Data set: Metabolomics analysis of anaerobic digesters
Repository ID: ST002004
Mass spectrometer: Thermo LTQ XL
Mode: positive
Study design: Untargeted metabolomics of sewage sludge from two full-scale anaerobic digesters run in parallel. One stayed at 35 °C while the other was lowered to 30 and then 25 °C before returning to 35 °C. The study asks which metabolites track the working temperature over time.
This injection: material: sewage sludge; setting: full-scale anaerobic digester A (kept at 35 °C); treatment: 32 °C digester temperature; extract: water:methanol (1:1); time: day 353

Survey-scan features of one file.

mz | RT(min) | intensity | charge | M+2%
299.110 | 6.00 | 8.6e3 | - | -
435.250 | 6.00 | 7.6e3 | - | -
513.203 | 6.01 | 1.7e4 | - | -
152.056 | 6.03 | 4.0e5 | - | -
69.044 | 6.03 | 2.6e5 | 1 | -
294.154 | 6.03 | 3.6e4 | - | -
326.067 | 6.03 | 1.3e4 | - | -
138.091 | 6.03 | 7.6e3 | - | -
315.084 | 6.04 | 4.0e4 | - | -
277.128 | 6.04 | 1.8e4 | - | -
453.209 | 6.04 | 1.4e4 | - | -
275.271 | 6.04 | 1.2e4 | - | -
388.254 | 6.04 | 8.9e3 | - | -
99.055 | 6.04 | 7.9e3 | - | -
64.016 | 6.06 | 8.2e3 | - | -
114.892 | 6.06 | 8.1e3 | - | -
83.060 | 6.07 | 2.0e4 | - | -
433.283 | 6.07 | 1.1e4 | - | -
274.406 | 6.07 | 7.9e3 | - | -
113.071 | 6.10 | 1.7e4 | - | -
430.264 | 6.10 | 1.6e4 | - | -
98.918 | 6.10 | 9.6e3 | - | -
274.289 | 6.12 | 1.2e4 | - | -
206.024 | 6.12 | 7.9e3 | - | -
266.053 | 6.13 | 4.5e4 | - | -
120.966 | 6.13 | 2.2e4 | - | -
152.959 | 6.13 | 1.7e4 | - | -
326.067 | 6.13 | 1.1e4 | - | -
182.948 | 6.15 | 2.0e4 | - | -
339.141 | 6.16 | 8.4e4 | 1 | -
229.101 | 6.16 | 3.2e4 | - | -
120.966 | 6.16 | 1.1e4 | - | -
386.238 | 6.16 | 9.9e3 | - | -
325.072 | 6.18 | 1.2e4 | - | -
205.874 | 6.18 | 8.8e3 | - | -
112.895 | 6.19 | 2.5e4 | - | -
153.059 | 6.21 | 1.4e4 | - | -
364.306 | 6.21 | 1.0e4 | - | -
369.261 | 6.21 | 8.1e3 | - | -
64.015 | 6.22 | 3.5e5 | - | -
88.075 | 6.22 | 1.5e5 | - | -
104.992 | 6.22 | 4.1e4 | - | -
136.940 | 6.22 | 1.2e4 | - | -
495.194 | 6.22 | 8.4e3 | - | -
250.079 | 6.24 | 1.6e4 | - | -
118.086 | 6.26 | 4.8e4 | - | -
274.266 | 6.26 | 1.4e4 | - | -
82.052 | 6.26 | 8.8e3 | - | -
455.188 | 6.27 | 2.1e5 | 1 | -
165.109 | 6.27 | 2.8e4 | - | -
96.921 | 6.27 | 2.2e4 | - | -
123.091 | 6.29 | 5.2e4 | - | -
81.044 | 6.29 | 8.4e3 | - | -
318.300 | 6.30 | 1.1e5 | 1 | -
286.118 | 6.30 | 1.5e4 | - | -
274.268 | 6.30 | 1.2e4 | - | -
286.120 | 6.30 | 1.0e4 | - | -
286.107 | 6.30 | 7.9e3 | - | -
286.150 | 6.33 | 4.8e4 | - | -
254.174 | 6.33 | 3.8e4 | 1 | -
124.087 | 6.33 | 1.9e4 | - | -
379.147 | 6.33 | 1.4e4 | - | -
472.185 | 6.33 | 9.9e3 | - | -
498.400 | 6.33 | 9.0e3 | - | -
448.274 | 6.35 | 1.4e4 | - | -
307.063 | 6.35 | 7.7e3 | - | -
174.038 | 6.36 | 8.4e3 | - | -
60.044 | 6.38 | 2.5e5 | - | -
190.012 | 6.38 | 4.1e4 | - | -
469.204 | 6.38 | 1.0e4 | - | -
481.261 | 6.38 | 9.3e3 | - | -
114.893 | 6.38 | 7.9e3 | - | -
475.339 | 6.41 | 1.1e4 | - | -
306.059 | 6.42 | 5.1e4 | - | -
287.116 | 6.42 | 4.3e4 | - | -
471.182 | 6.42 | 3.4e4 | - | -
114.091 | 6.42 | 1.7e4 | - | -
217.104 | 6.42 | 8.7e3 | - | -
64.015 | 6.44 | 2.4e5 | - | -
69.044 | 6.44 | 6.6e4 | - | -
96.922 | 6.44 | 1.7e4 | - | -
477.309 | 6.44 | 1.4e4 | - | -
266.074 | 6.44 | 9.8e3 | - | -
60.044 | 6.45 | 2.6e5 | - | -
491.298 | 6.45 | 1.9e5 | 1 | 8
511.395 | 6.45 | 6.7e4 | 1 | -
124.086 | 6.45 | 2.1e4 | - | -
326.157 | 6.45 | 9.7e3 | - | -
526.430 | 6.45 | 9.7e3 | - | -
343.215 | 6.45 | 8.0e3 | - | -
290.085 | 6.47 | 1.6e4 | - | -
245.096 | 6.47 | 1.3e4 | - | -
81.044 | 6.47 | 9.1e3 | - | -
475.344 | 6.47 | 8.6e3 | - | -
497.234 | 6.48 | 2.2e4 | - | -
476.305 | 6.50 | 5.5e4 | - | -
342.212 | 6.50 | 4.5e4 | - | -
326.378 | 6.50 | 2.1e4 | 1 | -
244.263 | 6.50 | 1.4e4 | - | -
164.113 | 6.50 | 1.3e4 | - | -
101.071 | 6.51 | 1.9e5 | - | -
365.178 | 6.51 | 1.4e4 | - | -
391.224 | 6.51 | 7.6e3 | - | -
123.091 | 6.53 | 7.3e4 | - | -
104.992 | 6.54 | 4.6e4 | - | -
111.066 | 6.54 | 2.7e4 | - | -
459.350 | 6.54 | 1.3e4 | - | -
411.321 | 6.54 | 9.3e3 | - | -
355.136 | 6.54 | 8.7e3 | - | -
79.989 | 6.56 | 2.6e5 | - | -
286.310 | 6.56 | 1.5e4 | - | -
487.177 | 6.56 | 1.4e4 | - | -
170.128 | 6.56 | 1.1e4 | - | -
344.167 | 6.56 | 1.1e4 | - | -
468.389 | 6.56 | 8.9e3 | - | -
413.287 | 6.56 | 8.6e3 | - | -
302.146 | 6.56 | 8.2e3 | - | -
60.044 | 6.57 | 3.0e5 | - | -
244.092 | 6.57 | 1.8e5 | - | -
81.988 | 6.57 | 1.4e4 | - | -
529.381 | 6.57 | 7.9e3 | - | -
282.048 | 6.59 | 2.4e4 | - | -
113.071 | 6.59 | 9.9e3 | - | -
406.202 | 6.60 | 1.4e5 | 1 | -
123.091 | 6.60 | 7.8e4 | - | -
287.116 | 6.60 | 5.3e4 | - | -
363.141 | 6.60 | 1.7e4 | - | -
302.268 | 6.60 | 1.5e4 | - | -
435.249 | 6.60 | 1.1e4 | - | -
60.044 | 6.62 | 3.3e5 | - | -
101.071 | 6.62 | 2.8e5 | - | -
176.139 | 6.62 | 2.9e4 | - | -
360.222 | 6.62 | 2.6e4 | - | -
270.315 | 6.62 | 1.4e4 | - | -
83.060 | 6.62 | 1.4e4 | - | -
381.152 | 6.62 | 1.3e4 | - | -
325.072 | 6.62 | 8.5e3 | - | -
165.113 | 6.63 | 5.2e4 | - | -
165.109 | 6.63 | 3.5e4 | - | -
164.113 | 6.63 | 1.3e4 | - | -
400.357 | 6.63 | 1.2e4 | - | -
332.330 | 6.63 | 1.0e4 | - | -
513.229 | 6.63 | 9.0e3 | - | -
304.299 | 6.65 | 1.3e5 | - | -
325.072 | 6.65 | 8.3e3 | - | -
223.074 | 6.66 | 8.0e3 | - | -
474.290 | 6.68 | 1.5e4 | - | -
274.266 | 6.71 | 1.3e5 | - | -
274.303 | 6.71 | 2.4e4 | - | -
305.303 | 6.71 | 2.2e4 | - | -
300.289 | 6.72 | 2.6e5 | 1 | -
276.280 | 6.72 | 1.6e5 | - | -
358.342 | 6.72 | 7.1e4 | 1 | -
274.258 | 6.72 | 5.7e4 | 1 | -
274.292 | 6.72 | 3.3e4 | - | -
274.142 | 6.72 | 2.8e4 | 1 | -
274.208 | 6.72 | 2.7e4 | - | -
274.296 | 6.72 | 2.7e4 | 2 | -
274.254 | 6.72 | 2.7e4 | - | -
274.339 | 6.72 | 2.4e4 | - | -
274.244 | 6.72 | 2.2e4 | - | -
275.291 | 6.72 | 1.2e4 | - | -
394.352 | 6.72 | 8.8e3 | - | -
146.093 | 6.72 | 8.4e3 | - | -
479.276 | 6.72 | 8.3e3 | - | -
274.252 | 6.74 | 2.7e4 | - | -
230.247 | 6.75 | 9.1e4 | - | -
274.259 | 6.75 | 4.6e4 | 1 | -
275.269 | 6.75 | 2.9e4 | - | -
274.405 | 6.75 | 2.8e4 | - | -
177.032 | 6.75 | 1.2e4 | - | -
274.294 | 6.77 | 3.2e4 | - | -
286.273 | 6.77 | 2.6e4 | - | -
274.323 | 6.77 | 8.5e3 | - | -
277.281 | 6.77 | 7.5e3 | - | -
101.071 | 6.78 | 2.7e5 | - | -
285.102 | 6.78 | 1.8e4 | - | -
273.223 | 6.78 | 7.9e3 | - | -
334.295 | 6.78 | 7.7e3 | - | -
272.258 | 6.80 | 1.4e5 | 1 | -
118.086 | 6.80 | 4.1e4 | - | -
212.118 | 6.80 | 1.0e4 | - | -
459.350 | 6.80 | 8.9e3 | - | -
520.331 | 6.81 | 5.2e4 | 1 | -
330.311 | 6.81 | 4.8e4 | 1 | -
368.425 | 6.81 | 2.7e4 | - | -
112.624 | 6.81 | 1.2e4 | - | -
391.352 | 6.81 | 8.5e3 | - | -
525.287 | 6.81 | 7.6e3 | - | -
242.284 | 6.83 | 1.9e5 | 1 | -
274.279 | 6.83 | 1.9e5 | 1 | -
274.268 | 6.83 | 1.5e5 | - | -
287.116 | 6.83 | 4.8e4 | - | -
274.209 | 6.83 | 3.2e4 | - | -
275.282 | 6.83 | 2.9e4 | - | -
164.106 | 6.83 | 1.2e4 | - | -
614.447 | 6.83 | 1.1e4 | - | -
258.242 | 6.84 | 2.3e5 | 1 | -
64.015 | 6.84 | 2.0e5 | - | -
284.098 | 6.84 | 1.8e5 | - | -
274.281 | 6.84 | 1.3e5 | 1 | -
274.287 | 6.84 | 5.6e4 | - | -
275.272 | 6.84 | 5.5e4 | - | -
316.295 | 6.84 | 3.3e4 | - | -
268.097 | 6.84 | 2.8e4 | - | -
112.888 | 6.84 | 2.2e4 | - | -
614.949 | 6.84 | 1.7e4 | - | -
112.050 | 6.84 | 1.6e4 | - | -
256.256 | 6.84 | 1.5e4 | - | -
231.251 | 6.84 | 1.5e4 | - | -
585.426 | 6.84 | 1.4e4 | 2 | -
306.080 | 6.84 | 1.3e4 | - | -
105.042 | 6.84 | 1.3e4 | - | -
260.258 | 6.84 | 1.2e4 | - | -
342.373 | 6.84 | 9.6e3 | - | -
398.002 | 6.84 | 9.2e3 | - | -
225.134 | 6.84 | 8.0e3 | - | -
274.289 | 6.86 | 4.1e4 | - | -
358.367 | 6.86 | 2.4e4 | - | -
541.260 | 6.86 | 1.8e4 | - | -
318.279 | 6.87 | 2.8e4 | - | -
556.405 | 6.87 | 1.3e4 | - | -
274.320 | 6.87 | 9.8e3 | - | -
322.054 | 6.89 | 3.8e4 | - | -
274.239 | 6.89 | 2.0e4 | - | -
303.308 | 6.89 | 1.3e4 | - | -
114.091 | 6.89 | 1.3e4 | - | -
83.060 | 6.92 | 1.3e4 | - | -
284.331 | 6.92 | 1.1e4 | - | -
498.362 | 6.92 | 1.1e4 | 2 | -
246.242 | 6.93 | 7.5e4 | 1 | -
356.352 | 6.93 | 2.0e4 | - | -
536.326 | 6.93 | 1.9e4 | - | -
313.154 | 6.95 | 1.8e4 | - | -
146.093 | 6.95 | 8.2e3 | - | -
539.245 | 6.95 | 7.9e3 | - | -
362.326 | 6.96 | 3.2e4 | 1 | -
527.384 | 6.96 | 1.5e4 | - | -
81.044 | 6.96 | 1.2e4 | - | -
325.071 | 6.96 | 8.3e3 | - | -
328.320 | 6.98 | 2.6e4 | - | -
518.315 | 6.98 | 1.5e4 | - | -
260.222 | 6.98 | 9.9e3 | - | -
276.276 | 6.98 | 9.4e3 | - | -
64.015 | 6.99 | 2.3e5 | - | -
373.350 | 6.99 | 1.2e4 | - | -
256.245 | 6.99 | 7.6e3 | - | -
302.305 | 7.01 | 6.2e4 | - | -
165.109 | 7.01 | 5.5e4 | - | -
330.336 | 7.01 | 3.5e4 | 1 | -
320.294 | 7.01 | 2.5e4 | - | -
326.066 | 7.01 | 8.3e3 | - | -
164.106 | 7.02 | 2.3e4 | - | -
59.059 | 7.02 | 1.6e4 | - | -
286.106 | 7.02 | 1.0e4 | - | -
164.103 | 7.02 | 9.1e3 | - | -
56.049 | 7.02 | 8.5e3 | - | -
79.989 | 7.04 | 3.3e5 | - | -
372.347 | 7.04 | 3.9e4 | - | -
325.227 | 7.04 | 1.4e4 | - | -
371.335 | 7.04 | 8.3e3 | - | -
111.066 | 7.05 | 1.1e4 | - | -
523.301 | 7.05 | 1.1e4 | - | -
178.125 | 7.05 | 8.6e3 | - | -
118.086 | 7.07 | 3.9e4 | - | -
228.268 | 7.07 | 3.7e4 | - | -
557.255 | 7.07 | 8.7e3 | - | -
286.120 | 7.07 | 8.2e3 | - | -
564.357 | 7.08 | 4.4e4 | 1 | -
370.331 | 7.08 | 3.1e4 | - | -
325.073 | 7.08 | 9.1e3 | - | -
225.134 | 7.08 | 8.8e3 | - | -
64.015 | 7.10 | 2.4e5 | - | -
218.211 | 7.10 | 4.7e4 | 1 | -
214.253 | 7.10 | 3.1e4 | - | -
260.258 | 7.10 | 1.7e4 | - | -
585.287 | 7.10 | 1.6e4 | - | -
278.211 | 7.10 | 1.2e4 | - | -
429.318 | 7.11 | 1.2e4 | - | -
569.313 | 7.11 | 9.7e3 | - | -
112.895 | 7.13 | 1.8e4 | - | -
96.922 | 7.13 | 9.9e3 | - | -
164.117 | 7.13 | 8.4e3 | - | -
455.347 | 7.14 | 1.2e4 | - | -
246.206 | 7.16 | 1.3e5 | 1 | -
114.091 | 7.16 | 1.5e4 | - | -
562.342 | 7.16 | 1.3e4 | - | -
262.201 | 7.16 | 1.0e4 | - | -
186.221 | 7.17 | 1.0e5 | 1 | -
200.237 | 7.17 | 8.2e4 | 1 | -
580.352 | 7.17 | 1.9e4 | - | -
230.242 | 7.17 | 1.7e4 | - | -
378.238 | 7.17 | 1.1e4 | - | -
155.154 | 7.17 | 1.0e4 | - | -
526.430 | 7.17 | 8.7e3 | - | -
288.253 | 7.19 | 1.2e5 | - | -
258.279 | 7.19 | 4.3e4 | 1 | -
199.180 | 7.19 | 1.4e4 | - | -
302.269 | 7.19 | 1.1e4 | - | -
334.295 | 7.20 | 6.1e4 | 1 | -
590.424 | 7.22 | 7.6e3 | - | -
337.125 | 7.23 | 1.8e4 | - | -
364.091 | 7.23 | 8.1e3 | - | -
60.044 | 7.25 | 4.1e5 | - | -
286.107 | 7.25 | 2.0e4 | - | -
601.282 | 7.25 | 9.2e3 | - | -
668.468 | 7.25 | 8.8e3 | - | -
64.015 | 7.26 | 2.7e5 | - | -
124.094 | 7.26 | 1.4e4 | - | -
289.256 | 7.28 | 2.1e4 | - | -
334.274 | 7.28 | 1.1e4 | - | -
165.109 | 7.29 | 7.0e4 | - | -
286.119 | 7.29 | 2.2e4 | - | -
613.340 | 7.29 | 1.1e4 | - | -
435.250 | 7.29 | 1.1e4 | - | -
199.038 | 7.29 | 9.6e3 | - | -
321.151 | 7.31 | 2.2e4 | - | -
358.368 | 7.31 | 1.4e4 | - | -
202.216 | 7.31 | 1.2e4 | - | -
403.230 | 7.31 | 1.1e4 | - | -
286.273 | 7.32 | 5.1e4 | - | -
608.384 | 7.32 | 4.6e4 | 1 | -
629.313 | 7.32 | 2.5e4 | - | -
120.966 | 7.32 | 1.5e4 | - | -
546.399 | 7.32 | 1.3e4 | - | -
459.350 | 7.32 | 9.1e3 | - | -
165.109 | 7.34 | 7.9e4 | - | -
455.347 | 7.34 | 8.8e3 | - | -
194.617 | 7.34 | 8.2e3 | - | -
130.158 | 7.35 | 2.6e5 | - | -
345.188 | 7.35 | 1.8e4 | - | -
204.141 | 7.35 | 8.7e3 | - | -
136.940 | 7.37 | 1.3e4 | - | -
316.196 | 7.37 | 1.2e4 | - | -
438.379 | 7.37 | 8.2e3 | - | -
298.185 | 7.38 | 5.8e4 | - | -
346.331 | 7.38 | 2.4e4 | - | -
114.892 | 7.38 | 1.0e4 | - | -
279.170 | 7.40 | 8.0e4 | 1 | -
131.162 | 7.40 | 1.7e4 | - | -
297.126 | 7.40 | 1.4e4 | - | -
165.109 | 7.41 | 5.3e4 | - | -
361.229 | 7.41 | 4.3e4 | - | -
303.141 | 7.41 | 1.8e4 | - | -
321.151 | 7.41 | 1.7e4 | - | -
164.107 | 7.44 | 2.6e4 | - | -
359.220 | 7.44 | 2.0e4 | - | -
274.237 | 7.44 | 1.6e4 | - | -
146.093 | 7.44 | 1.4e4 | - | -
340.259 | 7.45 | 1.2e5 | 1 | -
319.115 | 7.45 | 7.0e4 | - | -
359.222 | 7.45 | 2.3e4 | - | -
299.189 | 7.45 | 1.2e4 | - | -
228.232 | 7.45 | 1.1e4 | - | -
158.153 | 7.45 | 8.9e3 | - | -
287.116 | 7.47 | 1.0e5 | - | -
200.022 | 7.47 | 4.8e4 | - | -
652.410 | 7.47 | 3.8e4 | - | -
81.987 | 7.47 | 1.8e4 | - | -
739.571 | 7.47 | 1.6e4 | - | -
399.357 | 7.47 | 1.4e4 | - | -
780.455 | 7.47 | 9.7e3 | - | -
717.466 | 7.48 | 3.8e5 | 1 | 6
502.372 | 7.48 | 3.0e4 | - | -
698.985 | 7.48 | 2.4e4 | - | -
286.118 | 7.48 | 2.3e4 | - | -
673.340 | 7.48 | 2.2e4 | - | -
606.368 | 7.48 | 1.4e4 | - | -
306.263 | 7.48 | 1.3e4 | - | -
79.029 | 7.48 | 7.9e3 | - | -
340.760 | 7.50 | 5.5e4 | 2 | -
165.109 | 7.50 | 4.9e4 | - | -
358.269 | 7.50 | 2.6e4 | - | -
114.091 | 7.50 | 1.7e4 | - | -
265.154 | 7.51 | 4.1e4 | - | -
624.379 | 7.51 | 1.8e4 | - | -
287.145 | 7.53 | 1.2e4 | - | -
280.173 | 7.53 | 1.1e4 | - | -
69.044 | 7.53 | 1.0e4 | - | -
250.179 | 7.54 | 1.4e4 | - | -
378.239 | 7.54 | 1.1e4 | - | -
194.620 | 7.54 | 1.0e4 | - | -
738.568 | 7.56 | 5.6e4 | - | -
753.435 | 7.56 | 4.1e4 | - | -
698.484 | 7.56 | 2.9e4 | 1 | -
268.096 | 7.56 | 2.8e4 | - | -
359.239 | 7.57 | 2.9e4 | - | -
523.302 | 7.57 | 1.2e4 | - | -
267.171 | 7.57 | 9.1e3 | - | -
755.430 | 7.59 | 1.4e4 | - | -
60.044 | 7.60 | 3.9e5 | - | -
165.109 | 7.60 | 7.0e4 | - | -
754.438 | 7.60 | 2.1e4 | - | -
286.121 | 7.60 | 1.9e4 | - | -
247.209 | 7.60 | 1.8e4 | - | -
719.476 | 7.62 | 2.9e4 | - | -
104.992 | 7.62 | 2.0e4 | - | -
199.180 | 7.62 | 1.1e4 | - | -
361.730 | 7.63 | 2.5e4 | - | -
463.302 | 7.63 | 1.6e4 | - | -
